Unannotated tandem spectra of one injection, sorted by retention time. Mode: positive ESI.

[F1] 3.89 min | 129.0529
strong (>30%): 98.0158 101.0381 110.0195 129.0494

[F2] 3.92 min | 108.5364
strong (>30%): 86.9998 90.9467 96.0060 98.0138

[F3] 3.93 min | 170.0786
strong (>30%): 97.9882 117.0060 125.0730 128.9623 129.1249 130.0006 133.9724 170.0763

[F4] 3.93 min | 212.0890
strong (>30%): 130.0817 130.0939 131.0863 167.0412 183.1434 188.9212 195.1441 212.0914
medium (5-30%): 83.0353 131.9321 170.9797 173.9664

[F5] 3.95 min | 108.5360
strong (>30%): 79.0184 87.0054 100.0157
medium (5-30%): 97.9922 98.9015

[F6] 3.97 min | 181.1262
strong (>30%): 84.9612 97.9627 113.9598 115.0489 137.0151 139.9604 156.1362 163.1140 163.1512 165.0943 166.8743 177.9815 181.1239
medium (5-30%): 143.9942

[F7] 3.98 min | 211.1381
strong (>30%): 89.0590 93.0691 97.9706 130.0869 133.9637 140.0497 151.0562 151.9763 158.0248 175.0958 183.0977 187.9989 189.9729 211.1417

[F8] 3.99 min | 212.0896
strong (>30%): 82.0276 86.0235 127.0439 130.0836 152.0694 170.9538 174.0818 181.1019 193.1554 195.0164 195.1220 200.0876 209.1009 212.0878

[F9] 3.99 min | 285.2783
strong (>30%): 97.0793 103.0735 117.0878 131.1114 134.0941 151.0317 168.9763 184.9098 198.9560 199.1692 201.0618 225.1147 257.1552 285.2767

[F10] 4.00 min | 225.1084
strong (>30%): 81.0654 82.9484 83.0861 139.0798 151.0904 182.1172 184.9828 209.0865
medium (5-30%): 133.9699

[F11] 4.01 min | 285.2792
strong (>30%): 99.0775 99.1151 103.0765 147.0757 173.9612 177.0239 191.9857 195.9948 226.0940 228.1012 265.2221 265.2513 269.2518 270.1986

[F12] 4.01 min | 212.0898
strong (>30%): 77.0498 85.0986 95.0859 130.0836 137.1314 168.9401 172.0733 177.1615 195.1191 200.1008 212.0892
medium (5-30%): 133.0854 136.0696 177.9588

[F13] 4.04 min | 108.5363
strong (>30%): 87.0035 96.0078 97.0278 98.0138 106.0341

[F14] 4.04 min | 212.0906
strong (>30%): 116.0082 125.9818 129.0482 130.0845 136.0093 137.0522 153.1302 175.0352 175.1536 177.0821 192.0986 200.0989 207.1307 212.0898

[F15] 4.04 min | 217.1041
strong (>30%): 157.9897 177.9774 191.0146 193.0504 199.1327 217.1046
medium (5-30%): 151.9590

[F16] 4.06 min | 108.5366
strong (>30%): 87.0048 96.0127 97.0322
medium (5-30%): 99.0854 99.1131

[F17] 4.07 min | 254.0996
strong (>30%): 87.0462 172.0974 173.1179 192.0738 213.9319 214.0017 239.1515 254.1020
medium (5-30%): 162.9074 165.0099 174.1946 194.0764 195.1052 237.2156

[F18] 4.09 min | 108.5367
strong (>30%): 87.0028 90.9467 98.0099

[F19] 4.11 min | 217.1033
strong (>30%): 201.1492 217.1050
medium (5-30%): 200.0989 214.1152

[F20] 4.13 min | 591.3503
strong (>30%): 278.1872
medium (5-30%): 233.1324 234.1395 242.0254 278.2440 279.1890 322.0363 383.9156 396.0695 398.7525 408.8067 477.1996 484.7769 573.7225

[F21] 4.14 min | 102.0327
strong (>30%): 79.0181 88.0231 90.0221 97.0285
medium (5-30%): 84.9593 85.9093

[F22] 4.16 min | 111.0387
strong (>30%): 88.0218 97.0292 99.0142 105.8459

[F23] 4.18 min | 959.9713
strong (>30%): 959.9648
medium (5-30%): 272.2088 437.2104 472.7632 480.8719 532.2003 555.7383 597.9574 607.7584 682.9686 700.8307 748.4622 852.1500 857.3051

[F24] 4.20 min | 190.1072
strong (>30%): 90.9013 97.1009 105.9645 115.0766 125.0931 125.9841 130.0846 134.0643 141.0348 149.9514 154.9635 172.9742 186.0117
medium (5-30%): 131.9459

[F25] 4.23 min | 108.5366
strong (>30%): 79.0148 96.0109 98.0159 99.0103

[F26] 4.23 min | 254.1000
strong (>30%): 85.1041 134.0666 153.9950 170.0246 172.0948 173.0971 215.0559 221.1417
medium (5-30%): 152.0792 186.1337 201.9197 212.9214 213.9379 218.8771

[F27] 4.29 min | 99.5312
strong (>30%): 79.0159 87.0035 97.0252
medium (5-30%): 82.0096 88.0208

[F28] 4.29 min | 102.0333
strong (>30%): 79.0187 88.0239 97.0303
medium (5-30%): 82.0348 83.9454 84.9593 92.8927

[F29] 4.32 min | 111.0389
strong (>30%): 87.0030 87.9705 88.0227 91.0283 99.0113 100.0356 109.0377
medium (5-30%): 90.9885 108.9131 108.9941
weak (<5%): 96.9814

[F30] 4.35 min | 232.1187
strong (>30%): 144.9907 161.1010 172.0979 174.9828 175.1485 206.0394 209.0263 212.9882 215.0297 226.9919 232.1169
medium (5-30%): 198.1354 212.0290

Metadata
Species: Homo sapiens
Mass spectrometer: maXis
Method: C18 positive ESI, maXis Q-TOF
Project: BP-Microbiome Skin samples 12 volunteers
